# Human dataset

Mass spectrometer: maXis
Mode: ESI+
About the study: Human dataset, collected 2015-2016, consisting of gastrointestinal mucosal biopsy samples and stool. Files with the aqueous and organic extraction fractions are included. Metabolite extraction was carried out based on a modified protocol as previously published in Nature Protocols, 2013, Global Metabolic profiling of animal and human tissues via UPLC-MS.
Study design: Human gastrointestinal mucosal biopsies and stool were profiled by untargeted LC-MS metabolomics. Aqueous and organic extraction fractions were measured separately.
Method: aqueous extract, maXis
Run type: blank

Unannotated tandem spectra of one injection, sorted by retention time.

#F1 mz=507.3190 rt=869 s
131.0336 : 8 | 142.0647 : 10 | 155.0651 : 9 | 156.0715 : 14 | 170.0336 : 11 | 182.9124 : 9 | 191.1790 : 8 | 207.0459 : 8 | 212.0757 : 8 | 216.0367 : 8 | 225.0754 : 8 | 227.0959 : 8 | 247.0819 : 9 | 268.9735 : 8 | 271.9549 : 10 | 273.1034 : 9 | 298.0387 : 9 | 301.1349 : 12 | 308.2236 : 10 | 357.1172 : 9 | 371.2890 : 8 | 390.0978 : 10 | 398.1242 : 8 | 422.1382 : 9 | 424.1418 : 8 | 490.1794 : 8 | 505.3103 : 15 | 507.3184 : 100.

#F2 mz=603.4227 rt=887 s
124.0810 : 11 | 164.9818 : 41 | 177.1021 : 8 | 178.9962 : 52 | 179.9986 : 11 | 180.9773 : 16 | 181.9753 : 13 | 194.9880 : 51 | 195.9881 : 8 | 196.9722 : 18 | 197.0052 : 16 | 198.9849 : 8 | 210.9892 : 13 | 213.0003 : 18 | 214.0043 : 9 | 228.9925 : 25 | 229.9948 : 9 | 250.0771 : 9 | 263.0895 : 12 | 267.0841 : 10 | 281.0989 : 11 | 283.0729 : 8 | 301.1372 : 11 | 317.1830 : 8 | 377.1833 : 8 | 541.4329 : 8 | 601.4688 : 24 | 603.4238 : 100.

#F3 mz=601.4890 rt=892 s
133.0889 : 17 | 133.1158 : 15 | 164.9878 : 33 | 166.9840 : 20 | 179.0010 : 98 | 179.9989 : 41 | 180.9826 : 43 | 186.1302 : 15 | 195.0005 : 49 | 196.9683 : 15 | 197.0155 : 27 | 198.9930 : 24 | 199.0960 : 21 | 210.9923 : 33 | 213.0057 : 29 | 214.9880 : 31 | 221.1625 : 15 | 229.0005 : 51 | 235.0605 : 16 | 246.8809 : 18 | 249.0125 : 17 | 249.0773 : 20 | 250.0834 : 16 | 267.0923 : 33 | 268.0928 : 21 | 294.9122 : 18 | 599.7397 : 24 | 601.4883 : 100.

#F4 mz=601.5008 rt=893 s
164.9907 : 34 | 179.0050 : 100 | 180.0057 : 39 | 180.9845 : 39 | 182.9850 : 22 | 195.0010 : 67 | 197.0188 : 30 | 198.0224 : 19 | 210.9919 : 19 | 213.0103 : 20 | 214.9906 : 21 | 219.0398 : 18 | 221.1425 : 23 | 229.0089 : 38 | 230.0063 : 17 | 247.0194 : 25 | 249.0803 : 30 | 250.0913 : 29 | 265.0817 : 23 | 267.0963 : 42 | 281.0732 : 19 | 281.1107 : 18 | 282.1130 : 18 | 301.1578 : 20 | 538.7518 : 18 | 598.9299 : 17 | 599.7499 : 26 | 601.5031 : 72.

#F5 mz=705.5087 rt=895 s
151.0896 : 10 | 176.1542 : 10 | 209.1297 : 11 | 225.7912 : 12 | 235.1578 : 10 | 264.2222 : 11 | 291.2280 : 10 | 317.2033 : 17 | 322.2422 : 10 | 357.2199 : 10 | 371.2479 : 16 | 417.2549 : 10 | 445.2809 : 10 | 495.2667 : 13 | 583.7402 : 14 | 607.4109 : 25 | 611.9232 : 11 | 663.4716 : 16 | 676.9739 : 13 | 680.7496 : 10 | 683.1530 : 11 | 698.5817 : 13 | 702.1483 : 29 | 702.4854 : 17 | 702.5418 : 10 | 702.8251 : 31 | 703.8329 : 10 | 705.5068 : 100.

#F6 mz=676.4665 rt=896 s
103.0753 : 10 | 117.0888 : 17 | 124.0737 : 10 | 133.0841 : 10 | 141.1632 : 21 | 144.0802 : 11 | 149.1121 : 11 | 155.0943 : 12 | 175.1323 : 12 | 177.1126 : 20 | 199.0896 : 14 | 250.1830 : 11 | 347.1885 : 14 | 356.2120 : 10 | 395.3168 : 15 | 445.7802 : 12 | 447.2892 : 10 | 479.3258 : 11 | 526.8812 : 11 | 614.7661 : 10 | 619.7739 : 14 | 673.1072 : 12 | 673.7711 : 11 | 673.9110 : 11 | 674.4373 : 16 | 674.5809 : 11 | 674.7681 : 14 | 676.4669 : 100.

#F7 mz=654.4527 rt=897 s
117.0917 : 9 | 133.0839 : 29 | 179.1031 : 10 | 195.1063 : 11 | 207.0135 : 15 | 209.1238 : 9 | 213.1124 : 11 | 217.1210 : 10 | 227.1788 : 9 | 236.1673 : 13 | 261.1509 : 9 | 294.2020 : 12 | 311.2911 : 16 | 318.1924 : 11 | 323.2366 : 9 | 373.1178 : 12 | 423.1964 : 11 | 453.3556 : 10 | 481.3211 : 11 | 549.3251 : 9 | 578.3525 : 9 | 606.0392 : 9 | 611.3947 : 9 | 652.7853 : 11 | 652.9296 : 10 | 654.4540 : 100.

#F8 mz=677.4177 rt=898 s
103.0707 : 9 | 124.0688 : 9 | 144.0641 : 8 | 147.0885 : 16 | 163.1145 : 8 | 177.1033 : 23 | 199.0787 : 10 | 201.1691 : 10 | 228.1584 : 19 | 232.1268 : 11 | 235.1641 : 15 | 250.1681 : 9 | 317.1677 : 10 | 323.2094 : 10 | 331.1872 : 10 | 338.1708 : 10 | 346.1922 : 9 | 353.2078 : 11 | 387.2069 : 9 | 481.2802 : 9 | 554.3284 : 10 | 562.8314 : 8 | 566.6860 : 11 | 585.3192 : 9 | 633.7110 : 11 | 663.4031 : 9 | 675.4380 : 17 | 677.4161 : 100.

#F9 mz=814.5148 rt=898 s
117.0871 : 12 | 133.0807 : 25 | 147.0885 : 11 | 158.0793 : 11 | 177.0968 : 20 | 188.0931 : 12 | 199.0803 : 20 | 245.2009 : 12 | 249.0443 : 12 | 249.1509 : 11 | 250.1622 : 12 | 257.2337 : 11 | 271.1817 : 11 | 279.6892 : 12 | 287.1851 : 12 | 301.7003 : 12 | 315.2062 : 13 | 323.2036 : 11 | 339.2003 : 16 | 344.7381 : 12 | 415.2360 : 11 | 518.3037 : 13 | 525.8110 : 13 | 553.2946 : 11 | 747.8527 : 11 | 786.0029 : 13 | 810.4935 : 14 | 814.5170 : 100.

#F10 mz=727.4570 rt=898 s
117.0836 : 8 | 133.0777 : 10 | 151.0760 : 8 | 161.1082 : 8 | 166.0803 : 9 | 168.0896 : 8 | 177.1006 : 10 | 199.0799 : 14 | 201.1014 : 7 | 202.1005 : 7 | 205.1299 : 10 | 235.1681 : 8 | 308.1039 : 7 | 317.1732 : 10 | 431.2274 : 8 | 459.2590 : 12 | 460.2567 : 7 | 485.2347 : 7 | 561.3201 : 8 | 564.0063 : 9 | 577.3301 : 7 | 685.3923 : 20 | 686.3860 : 12 | 688.4107 : 9 | 691.9075 : 8 | 725.5473 : 13 | 725.7748 : 7 | 727.4600 : 100.

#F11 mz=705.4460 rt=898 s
101.0393 : 12 | 133.0777 : 13 | 150.9636 : 13 | 151.0760 : 14 | 177.0992 : 29 | 180.0144 : 12 | 183.0998 : 15 | 188.0904 : 12 | 205.1240 : 15 | 219.7790 : 15 | 221.1197 : 15 | 266.1351 : 14 | 297.1430 : 12 | 309.6935 : 12 | 317.1749 : 15 | 323.2143 : 12 | 338.1667 : 13 | 389.2297 : 16 | 455.3051 : 13 | 495.2314 : 20 | 528.3574 : 13 | 607.3573 : 24 | 663.4297 : 15 | 702.0903 : 19 | 702.1407 : 14 | 702.4183 : 47 | 703.4835 : 24 | 705.4470 : 100.

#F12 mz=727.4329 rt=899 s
99.0699 : 9 | 124.0667 : 24 | 133.0707 : 23 | 175.1171 : 13 | 177.0933 : 12 | 189.0957 : 10 | 199.0732 : 14 | 202.1028 : 11 | 224.1163 : 11 | 233.1484 : 13 | 235.1335 : 9 | 235.1609 : 10 | 243.2086 : 10 | 257.1618 : 13 | 289.1603 : 12 | 331.1740 : 11 | 359.1653 : 13 | 371.1953 : 9 | 372.1870 : 9 | 452.2353 : 10 | 473.2582 : 10 | 559.2878 : 10 | 632.5763 : 10 | 648.3764 : 10 | 685.3673 : 53 | 686.3696 : 18 | 687.3658 : 10 | 727.4359 : 100.
